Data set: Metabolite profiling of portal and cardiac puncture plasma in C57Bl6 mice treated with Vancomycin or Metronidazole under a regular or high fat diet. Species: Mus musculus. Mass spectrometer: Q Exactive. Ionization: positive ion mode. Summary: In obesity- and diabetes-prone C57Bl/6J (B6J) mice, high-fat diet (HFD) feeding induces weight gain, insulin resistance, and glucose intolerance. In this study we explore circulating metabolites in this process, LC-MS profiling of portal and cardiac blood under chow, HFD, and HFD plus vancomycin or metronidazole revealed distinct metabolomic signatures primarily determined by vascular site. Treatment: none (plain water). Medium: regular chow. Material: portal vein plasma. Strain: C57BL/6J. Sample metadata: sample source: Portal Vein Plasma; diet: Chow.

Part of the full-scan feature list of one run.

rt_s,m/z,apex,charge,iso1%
328,697.483,4.2e5,2,84
328,726.504,3.2e5,1,44
328,215.092,1.8e6,-,-
328,708.141,1.6e6,1,38
328,248.062,5.1e5,-,-
328,428.301,2.1e5,2,44
329,80.020,6.0e5,-,-
329,312.128,3.0e5,-,-
329,214.084,2.5e5,-,-
329,133.071,2.0e5,-,-
329,181.052,5.1e5,1,10
329,81.025,1.8e5,-,-
329,226.081,1.3e6,1,10
329,204.085,1.3e6,-,-
329,222.096,9.5e5,1,9
329,524.705,2.6e5,-,-
329,141.003,2.3e5,-,-
329,402.267,2.1e5,1,27
329,138.054,1.9e5,-,-
329,112.050,2.2e5,-,-
330,774.535,1.6e6,1,45
330,780.581,5.4e5,1,52
330,80.024,1.4e6,-,-
331,588.409,3.5e5,-,-
331,762.535,2.9e5,1,45
331,772.519,2.3e5,1,58
331,140.106,2.3e5,-,-
331,752.551,2.0e6,1,45
331,125.070,6.4e5,-,-
331,524.371,2.8e5,-,-
331,588.911,2.3e5,1,17
332,345.228,3.2e5,-,-
332,367.235,1.9e5,1,29
332,668.463,4.3e5,2,73
332,327.199,2.3e5,-,-
332,333.199,2.2e5,-,-
332,508.355,1.8e5,2,69
333,344.225,1.9e6,-,-
333,724.521,1.9e6,1,46
333,81.017,2.9e6,-,-
333,788.514,2.4e5,1,49
333,549.413,2.2e5,-,-
333,734.505,1.7e5,1,58
333,778.567,2.4e6,1,52
333,722.506,3.2e5,1,46
333,387.355,2.1e5,-,-
333,749.018,2.0e5,-,-
334,360.336,1.1e6,1,26
334,782.598,5.6e5,1,48
334,136.061,3.6e5,-,-
334,428.246,2.7e5,1,27
334,639.944,2.6e5,-,-
334,559.388,2.3e5,1,24
334,505.024,3.0e5,3,91
334,385.086,2.5e6,1,18
335,388.391,4.9e5,1,30
335,763.502,2.1e5,-,-
335,85.393,1.9e5,-,-
335,267.153,6.1e5,1,16
335,186.075,3.9e5,-,-
335,558.394,2.0e5,3,91
335,84.945,4.2e5,-,-
335,762.499,3.9e5,-,-
335,84.943,3.0e5,-,-
335,85.056,1.8e5,-,-
336,750.535,2.0e6,1,51
336,754.567,1.1e6,1,47
336,728.552,6.0e5,1,46
336,719.496,2.8e5,1,46
336,639.442,4.0e5,1,34
336,332.307,3.3e5,1,27
337,770.557,8.0e5,1,44
337,738.500,7.7e5,1,49
337,726.536,5.4e5,1,50
337,539.381,3.0e5,-,-
337,342.370,2.2e5,1,30
337,474.203,1.9e5,1,25
337,135.101,2.4e5,-,-
337,485.676,2.3e5,-,-
337,100.075,2.3e5,-,-
337,366.099,2.3e5,-,-
338,700.521,6.2e5,1,39
338,745.491,3.4e5,1,42
338,719.998,2.7e5,-,-
338,164.073,2.3e5,-,-
338,307.163,2.0e5,1,21
339,758.597,5.0e5,1,56
339,276.068,4.4e5,1,12
339,366.289,6.2e5,1,27
339,173.091,5.3e5,-,-
339,539.046,2.7e5,-,-
339,82.726,2.0e5,-,-
339,185.127,6.1e5,1,12
339,581.329,2.0e5,-,-
339,760.612,1.9e5,1,52
340,155.081,1.8e5,-,-
340,450.314,2.0e5,-,-
340,730.568,1.4e6,1,40
340,348.323,2.5e5,1,28
340,714.501,3.9e5,1,50
340,690.475,3.7e5,2,73
340,79.018,3.1e5,-,-
340,530.369,2.0e5,-,-
340,504.335,1.9e5,-,-
341,79.611,2.1e5,-,-
341,79.019,3.8e5,-,-
341,573.068,2.1e5,-,-
341,226.142,5.9e5,1,13
341,270.313,5.0e5,1,20
341,519.699,3.5e5,3,76
341,571.425,2.8e5,2,45
341,702.537,3.4e5,1,46
341,610.421,2.9e5,2,70
341,704.552,2.5e5,1,46
342,677.241,2.9e5,1,40
342,428.186,2.9e5,1,30
343,340.355,1.5e6,1,25
343,661.455,3.2e5,2,73
343,496.216,2.9e5,-,-
344,74.096,2.9e6,-,-
344,374.339,4.1e5,1,29
344,262.178,3.3e5,1,18
344,254.158,2.4e5,-,-
344,468.438,5.0e5,1,32
344,621.298,1.9e5,-,-
345,361.271,3.6e5,1,30
345,500.352,3.0e5,3,80
345,296.043,2.1e5,-,-
345,581.401,1.7e5,-,-
345,553.722,2.1e5,3,102
346,130.158,1.5e6,-,-
346,256.298,1.9e5,-,-
346,122.096,3.7e5,-,-
346,335.092,3.0e5,-,-
346,157.060,2.2e5,-,-
347,214.084,1.9e5,-,-
347,364.119,2.6e5,-,-
347,280.088,1.9e5,-,-
347,112.050,7.0e5,-,-
347,314.339,1.7e5,1,25
348,440.407,9.3e5,1,30
348,534.375,3.1e5,3,90
348,515.207,2.0e5,-,-
348,346.308,1.6e6,1,26
348,286.308,7.9e5,1,21
348,788.536,2.7e5,1,66
349,130.158,2.8e6,-,-
349,516.191,9.1e5,-,-
349,258.107,6.5e5,1,13
349,163.132,6.3e5,-,-
349,173.091,9.5e5,1,9
349,712.488,2.9e5,2,69
349,155.081,2.4e5,1,7
349,312.324,3.7e5,1,29
349,632.434,2.2e5,2,69
349,126.054,1.9e5,-,-
349,228.267,1.2e6,1,18
349,166.071,1.1e6,-,-
349,342.370,9.5e5,1,27
349,139.049,4.1e5,-,-
349,593.438,2.5e5,1,30
349,517.194,2.4e5,-,-
350,214.084,2.2e5,-,-
350,340.391,8.0e5,1,24
350,136.042,3.7e5,-,-
351,388.251,1.5e6,1,16
351,515.362,2.5e5,-,-
351,372.240,1.8e5,1,28
352,166.071,2.8e6,1,7
352,188.053,3.5e5,-,-
352,173.077,2.2e5,-,-
352,80.024,8.5e5,-,-
352,139.049,1.4e6,-,-
352,244.077,1.1e6,1,9
352,203.051,4.3e5,-,-
352,515.027,3.1e5,-,-
352,683.467,2.9e5,-,-
352,568.396,2.5e5,3,70
352,211.043,2.1e5,-,-
352,342.137,1.9e5,-,-
352,272.256,1.8e5,1,21
353,337.209,1.8e5,-,-
353,312.360,6.9e5,1,23
353,242.282,3.0e5,1,15
353,186.221,2.9e5,1,14
353,300.287,7.5e5,1,19
353,472.272,6.3e5,1,23
354,318.276,2.9e5,1,26
354,328.318,2.2e5,1,24
354,200.236,1.1e6,1,15
354,277.087,2.2e5,-,-
354,734.501,1.9e5,2,85
354,169.075,3.0e5,-,-
354,212.117,2.3e6,1,14
354,314.339,2.0e5,-,-
354,654.447,1.8e5,-,-
355,430.386,7.8e5,1,28
355,302.303,4.0e5,1,20
355,124.086,3.7e5,-,-
355,549.050,2.6e5,-,-
355,549.719,1.9e5,-,-
355,80.024,7.2e5,-,-
355,495.680,2.5e5,1,17
356,348.323,6.1e5,-,-
356,246.093,2.8e5,-,-
356,570.116,1.6e6,1,27
356,245.184,8.8e5,-,-
356,428.370,2.8e5,1,30
356,496.014,1.9e5,3,50
356,342.137,9.3e5,-,-
356,162.075,3.1e5,-,-
356,549.384,2.1e5,-,-
356,323.194,3.1e5,1,19
357,284.329,1.0e6,1,20
357,226.142,6.7e5,1,14
357,792.546,2.2e5,-,-
357,216.031,2.0e6,-,-
358,331.037,4.6e5,1,9
358,615.450,2.3e5,2,86
358,369.136,2.1e5,-,-
358,231.169,1.7e6,1,10
358,158.026,1.0e6,-,-
358,402.355,6.9e5,1,29
359,278.246,3.5e5,1,20
359,583.072,1.8e5,3,108
359,705.480,1.8e5,1,41
359,529.703,2.7e5,3,96
359,474.253,2.3e5,1,23
359,372.344,1.8e5,1,26
359,172.205,2.7e5,1,14
360,314.303,2.5e5,1,18
360,245.094,6.9e5,-,-
360,339.204,6.0e5,-,-
360,156.032,4.2e5,-,-
360,113.053,2.6e5,-,-
360,218.047,1.8e6,1,8
360,102.127,7.6e5,-,-
360,124.086,3.9e5,1,9
361,509.157,1.0e6,1,20
361,87.055,2.6e5,-,-
361,494.340,2.0e5,-,-
362,282.047,2.6e5,1,12
362,374.324,2.6e5,-,-
362,630.164,3.2e5,1,34
362,510.355,2.2e5,-,-
362,182.189,2.5e5,1,15
362,366.099,2.3e5,-,-
362,342.136,1.9e5,-,-
363,467.809,6.1e5,-,-
363,463.813,2.5e5,-,-
363,353.220,1.8e6,1,27
363,465.811,6.2e5,-,-
363,295.285,2.3e5,-,-
363,469.807,2.1e5,-,-
363,186.221,4.6e5,-,-
363,96.769,2.5e5,-,-
363,563.724,2.5e5,-,-
363,139.020,2.5e5,-,-
363,598.081,2.3e5,-,-
363,744.547,2.0e5,1,38
363,409.063,1.1e6,1,18
363,231.115,6.9e5,-,-
363,773.154,6.5e5,1,43
363,198.184,5.2e5,-,-
363,195.148,3.5e5,-,-
364,81.017,1.4e6,-,-
364,202.215,6.7e5,-,-
364,391.072,1.8e5,-,-
364,171.148,4.9e5,-,-
364,306.240,1.9e5,-,-
364,302.212,6.9e5,1,24
364,425.037,4.3e5,1,22
364,564.059,2.9e5,-,-
364,637.964,2.0e5,-,-
365,510.690,2.1e5,3,62
365,246.093,1.8e5,-,-
365,135.101,2.4e5,-,-
365,544.378,2.6e5,3,86
365,637.463,2.3e5,1,35
366,130.154,4.3e5,-,-
366,139.122,2.3e5,-,-
366,183.091,2.1e5,-,-
366,140.070,1.9e5,-,-
366,144.981,2.4e6,1,6
366,228.267,1.5e6,1,15
366,250.078,1.2e6,1,10
366,202.052,5.2e5,-,-
366,319.220,2.9e5,-,-
366,143.153,1.9e5,-,-
366,172.205,1.9e5,-,-
367,432.277,1.3e6,1,20
367,124.086,4.9e5,-,-
367,300.197,7.6e5,1,18
367,228.096,9.2e5,1,10
367,430.227,8.2e5,1,20
367,628.323,3.5e5,1,30
367,477.167,2.2e5,1,23
368,455.185,2.1e6,1,19
368,254.210,7.9e5,-,-
368,274.089,4.9e5,1,15
368,578.400,1.9e5,3,98
368,118.086,3.1e5,-,-
369,173.106,1.4e6,1,12
369,173.077,2.9e5,-,-
369,525.031,1.9e5,-,-
369,300.287,3.7e5,1,21
369,516.298,1.1e6,-,-
369,245.088,3.7e5,-,-
369,171.185,2.9e5,-,-
369,206.080,2.8e5,-,-
369,199.062,2.5e5,-,-
369,136.075,2.0e5,-,-
369,258.107,1.8e5,-,-
370,102.127,1.0e6,-,-
370,203.051,3.6e5,-,-
370,221.044,2.7e5,-,-
370,292.225,2.4e5,1,26
370,517.302,3.1e5,-,-
370,338.084,6.1e5,-,-
370,124.075,4.8e5,-,-
371,81.016,1.1e6,-,-
371,365.102,1.0e6,-,-
371,86.059,7.6e5,-,-
371,101.070,5.7e5,-,-
371,274.181,4.5e5,-,-
371,366.097,2.9e5,-,-
371,79.022,3.4e5,-,-
371,353.097,2.4e5,-,-
371,612.755,2.3e5,-,-
371,204.000,2.1e5,-,-
371,559.386,2.1e5,-,-
371,232.062,2.2e6,-,-
371,103.053,1.1e6,-,-
371,125.985,2.1e5,-,-
371,103.955,1.9e5,-,-
371,344.124,1.9e5,-,-
372,189.122,9.4e5,-,-
372,544.239,7.0e5,-,-
372,343.121,1.2e6,-,-
372,354.135,7.0e5,-,-
372,120.056,3.1e5,-,-
373,91.053,4.2e5,-,-
373,248.073,1.1e6,-,-
373,369.381,1.8e6,-,-
373,78.045,1.5e6,-,-
373,105.064,1.8e6,-,-
374,78.045,1.7e6,-,-
374,230.043,2.4e6,-,-
374,208.048,1.8e6,-,-
374,77.037,1.5e6,-,-
374,246.071,1.4e6,-,-
374,160.124,6.8e5,-,-
374,144.080,2.1e6,-,-
375,640.274,2.0e6,-,-
375,91.053,1.3e6,-,-
375,188.021,1.9e6,-,-
375,118.064,2.6e6,-,-
375,123.060,1.1e6,-,-
375,160.126,8.7e5,-,-
375,454.075,2.6e6,-,-
376,105.064,2.2e6,-,-
376,580.092,6.6e5,-,-
376,207.055,2.3e6,-,-
376,160.065,1.9e6,-,-
377,581.084,1.2e6,-,-
378,127.021,1.9e6,-,-
378,626.075,1.2e6,-,-
378,144.981,1.1e6,-,-
378,163.132,8.5e5,-,-
378,143.048,6.5e5,-,-
378,309.178,4.3e5,-,-
378,108.011,2.4e6,-,-
378,376.048,1.7e6,-,-
378,398.030,1.7e6,-,-
378,127.019,1.1e6,-,-
378,273.017,8.7e5,-,-
378,216.084,8.0e5,-,-
378,319.108,4.3e5,-,-
378,81.017,1.4e6,-,-
378,158.026,1.1e6,-,-
378,211.062,5.0e5,-,-
378,466.326,3.2e5,-,-
379,167.047,1.8e6,-,-
379,122.096,3.8e5,-,-
379,127.027,3.0e5,-,-
379,130.158,1.0e6,-,-
379,286.272,5.3e5,-,-
379,80.024,4.9e5,-,-
379,171.185,4.3e5,-,-
379,333.124,4.2e5,-,-
379,252.033,2.3e5,-,-
380,219.075,3.1e5,-,-
380,464.310,2.8e5,-,-
380,528.304,2.1e5,-,-
380,502.290,2.5e6,1,29
380,139.122,3.3e5,-,-
380,240.179,2.9e5,-,-
380,341.081,2.1e5,-,-
380,189.029,2.0e5,-,-
380,468.135,1.9e5,-,-
